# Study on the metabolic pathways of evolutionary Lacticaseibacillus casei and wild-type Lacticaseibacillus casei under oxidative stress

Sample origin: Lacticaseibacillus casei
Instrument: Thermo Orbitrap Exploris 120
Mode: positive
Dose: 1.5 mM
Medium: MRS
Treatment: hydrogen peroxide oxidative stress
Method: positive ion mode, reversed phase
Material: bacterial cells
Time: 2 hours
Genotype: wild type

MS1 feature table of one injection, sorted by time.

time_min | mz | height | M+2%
7.32 | 852.0433 | 2.1e6 | -
7.32 | 874.0563 | 1.9e6 | -
7.32 | 89.0083 | 4.8e6 | -
7.32 | 619.4220 | 3.1e6 | -
7.32 | 786.0042 | 1.9e6 | -
7.33 | 100.5099 | 1.4e7 | -
7.33 | 597.4089 | 2.7e6 | -
7.33 | 384.7690 | 2.4e6 | -
7.33 | 174.9567 | 4.0e6 | -
7.34 | 337.2207 | 4.8e6 | -
7.34 | 345.7338 | 2.9e6 | -
7.34 | 358.7427 | 2.5e6 | -
7.34 | 325.9375 | 2.4e6 | -
7.34 | 82.5371 | 2.2e6 | -
7.34 | 95.0438 | 2.0e6 | -
7.34 | 73.5318 | 8.1e6 | -
7.34 | 100.0111 | 7.5e6 | -
7.34 | 133.0331 | 3.7e6 | -
7.34 | 112.5169 | 3.6e6 | -
7.34 | 357.7340 | 2.9e6 | -
7.34 | 338.2295 | 2.5e6 | -
7.34 | 285.9105 | 2.3e6 | -
7.34 | 132.0321 | 2.3e6 | -
7.35 | 92.0063 | 4.7e6 | -
7.35 | 119.5280 | 3.0e6 | -
7.35 | 208.0151 | 3.0e6 | -
7.35 | 176.9528 | 2.2e6 | -
7.35 | 94.0451 | 1.3e7 | -
7.35 | 185.9833 | 1.2e7 | -
7.35 | 188.9785 | 7.7e6 | -
7.35 | 167.9864 | 6.8e6 | -
7.35 | 101.5087 | 3.5e6 | -
7.35 | 181.0145 | 2.5e6 | -
7.35 | 143.9809 | 2.4e6 | -
7.35 | 144.9568 | 2.4e6 | -
7.35 | 91.0086 | 1.4e7 | -
7.35 | 140.9957 | 1.1e7 | 41
7.35 | 132.0351 | 1.0e7 | -
7.35 | 113.5184 | 4.9e6 | -
7.35 | 332.9162 | 3.8e6 | -
7.35 | 228.0075 | 3.4e6 | -
7.35 | 291.8896 | 3.3e6 | -
7.35 | 78.9989 | 3.1e6 | -
7.35 | 455.2592 | 2.5e6 | -
7.36 | 143.9590 | 1.4e7 | -
7.36 | 226.0120 | 9.7e6 | -
7.36 | 82.0222 | 9.3e6 | -
7.36 | 145.9544 | 5.8e6 | -
7.36 | 100.0138 | 4.6e6 | -
7.36 | 92.0047 | 3.7e6 | -
7.36 | 70.9913 | 3.6e6 | -
7.36 | 334.9115 | 3.3e6 | -
7.36 | 190.9782 | 2.3e6 | -
7.36 | 123.0486 | 2.1e6 | -
7.36 | 211.0105 | 2.0e6 | -
7.36 | 156.9906 | 8.2e6 | -
7.36 | 181.9882 | 5.0e6 | -
7.36 | 184.0015 | 3.8e6 | -
7.36 | 158.9860 | 3.6e6 | -
7.36 | 93.5033 | 3.2e6 | -
7.36 | 157.9885 | 3.1e6 | -
7.36 | 328.2340 | 2.2e6 | -
7.36 | 140.9617 | 2.1e6 | -
7.36 | 120.0255 | 2.0e6 | -
7.36 | 110.0232 | 2.0e6 | -
7.37 | 92.5037 | 9.7e6 | -
7.37 | 83.5170 | 4.6e6 | -
7.37 | 115.9641 | 2.1e6 | -
7.37 | 70.0126 | 4.4e6 | -
7.37 | 98.0136 | 3.8e6 | -
7.38 | 286.9062 | 6.2e6 | -
7.38 | 195.9934 | 4.8e6 | -
7.38 | 110.0084 | 2.9e6 | -
7.38 | 82.0191 | 2.1e6 | -
7.38 | 201.9757 | 3.9e6 | -
7.38 | 102.5324 | 2.2e6 | -
7.38 | 243.8843 | 2.1e6 | -
7.39 | 130.5216 | 6.5e6 | -
7.39 | 110.0200 | 5.9e6 | -
7.39 | 119.0137 | 2.8e6 | -
7.39 | 91.0275 | 2.0e6 | -
7.39 | 266.9380 | 4.6e6 | -
7.39 | 225.9114 | 2.1e6 | -
7.40 | 89.5068 | 8.0e6 | -
7.41 | 100.5100 | 6.3e6 | -
7.41 | 116.5242 | 2.7e6 | -
7.42 | 119.0137 | 2.6e6 | -
7.42 | 149.9880 | 2.0e6 | -
7.42 | 113.0168 | 8.2e6 | -
7.43 | 89.5067 | 9.7e6 | -
7.43 | 124.0869 | 2.0e6 | -
7.47 | 88.0757 | 4.8e6 | -
7.47 | 100.5099 | 2.0e6 | -
7.48 | 282.9100 | 2.3e6 | -
7.49 | 83.0604 | 2.1e6 | -
7.49 | 90.5258 | 4.5e6 | -
7.51 | 110.0200 | 1.2e7 | -
7.53 | 89.0086 | 2.6e6 | -
7.54 | 98.5120 | 2.7e6 | -
7.54 | 83.0604 | 2.1e6 | -
7.54 | 89.5069 | 1.1e7 | -
7.54 | 91.5047 | 3.9e6 | -
7.55 | 89.5068 | 1.2e7 | -
7.58 | 98.5120 | 2.9e6 | -
7.58 | 83.0604 | 2.4e6 | -
7.59 | 90.5258 | 2.5e6 | -
7.61 | 112.0180 | 1.1e7 | -
7.61 | 83.0604 | 2.4e6 | -
7.61 | 90.5069 | 7.2e6 | -
7.62 | 89.5068 | 1.2e7 | -
7.62 | 90.5258 | 2.3e6 | -
7.62 | 110.0200 | 1.1e7 | -
7.63 | 83.0605 | 2.3e6 | -
7.64 | 98.5120 | 3.1e6 | -
7.66 | 118.0863 | 6.3e6 | -
7.67 | 100.0757 | 1.5e7 | -
7.67 | 83.0604 | 2.4e6 | -
7.68 | 89.5068 | 1.2e7 | -
7.71 | 98.5120 | 3.4e6 | -
7.76 | 89.5068 | 1.3e7 | -
7.76 | 91.5047 | 1.9e6 | -
7.76 | 83.0604 | 2.4e6 | -
7.79 | 83.0604 | 2.3e6 | -
7.82 | 98.5120 | 4.4e6 | -
7.83 | 102.0339 | 2.2e6 | -
7.89 | 83.0604 | 2.1e6 | -
7.91 | 111.0202 | 9.8e6 | -
7.91 | 98.5120 | 5.7e6 | -
7.93 | 98.5120 | 6.5e6 | -
